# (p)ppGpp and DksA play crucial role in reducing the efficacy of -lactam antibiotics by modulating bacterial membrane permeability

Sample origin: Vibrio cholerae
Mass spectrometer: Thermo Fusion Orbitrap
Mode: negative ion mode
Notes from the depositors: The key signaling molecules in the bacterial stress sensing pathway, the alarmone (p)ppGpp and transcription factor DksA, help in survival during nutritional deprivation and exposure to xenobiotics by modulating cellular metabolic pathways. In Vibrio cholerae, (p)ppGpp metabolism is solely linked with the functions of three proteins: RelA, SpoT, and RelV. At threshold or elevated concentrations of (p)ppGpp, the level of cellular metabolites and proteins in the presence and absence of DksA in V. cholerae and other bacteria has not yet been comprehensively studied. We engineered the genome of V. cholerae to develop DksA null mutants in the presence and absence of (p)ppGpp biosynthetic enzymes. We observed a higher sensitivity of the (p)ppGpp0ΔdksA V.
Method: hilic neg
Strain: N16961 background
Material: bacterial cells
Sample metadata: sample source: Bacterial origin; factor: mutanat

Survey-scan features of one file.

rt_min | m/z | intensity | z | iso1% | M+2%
4.48 | 217.1082 | 4.9e3 | - | - | -
4.48 | 299.2018 | 4.7e3 | - | - | -
4.51 | 72.0089 | 6.8e3 | - | - | -
4.51 | 187.8610 | 5.5e3 | - | - | -
4.51 | 976.1292 | 4.5e3 | - | - | -
4.54 | 132.0301 | 3.1e4 | - | - | -
4.54 | 164.0119 | 1.5e4 | - | - | -
4.54 | 248.0332 | 1.4e4 | - | - | -
4.54 | 229.0831 | 1.4e4 | - | - | -
4.54 | 243.1352 | 8.6e3 | - | - | -
4.54 | 162.9778 | 8.3e3 | - | - | -
4.54 | 85.9994 | 5.1e3 | - | - | -
4.54 | 159.0661 | 4.9e3 | - | - | -
4.57 | 185.9939 | 5.0e4 | - | - | -
4.57 | 204.0199 | 2.5e4 | - | - | -
4.57 | 213.0129 | 2.5e4 | - | - | -
4.57 | 238.0044 | 2.3e4 | - | - | -
4.57 | 203.9649 | 2.3e4 | - | - | -
4.57 | 228.9869 | 1.8e4 | - | - | -
4.57 | 187.9910 | 1.5e4 | - | - | -
4.57 | 217.1194 | 1.5e4 | - | - | -
4.57 | 211.9967 | 1.4e4 | - | - | -
4.57 | 275.9006 | 1.4e4 | - | - | -
4.57 | 227.9606 | 1.3e4 | - | - | -
4.57 | 351.8305 | 1.2e4 | - | - | -
4.57 | 188.0460 | 1.0e4 | - | - | -
4.57 | 226.0124 | 9.6e3 | - | - | -
4.57 | 222.0304 | 9.0e3 | - | - | -
4.57 | 425.7632 | 7.5e3 | - | - | -
4.57 | 123.9019 | 6.9e3 | - | - | -
4.57 | 243.0062 | 5.5e3 | - | - | -
4.57 | 136.8630 | 5.3e3 | - | - | -
4.57 | 298.1566 | 4.9e3 | - | - | -
4.57 | 205.9709 | 4.4e3 | - | - | -
4.60 | 293.1760 | 4.8e4 | - | - | -
4.60 | 308.0989 | 1.0e4 | - | - | -
4.60 | 140.9860 | 9.7e3 | - | - | -
4.60 | 212.0904 | 6.3e3 | - | - | -
4.60 | 189.9969 | 6.0e3 | - | - | -
4.60 | 198.0748 | 5.7e3 | - | - | -
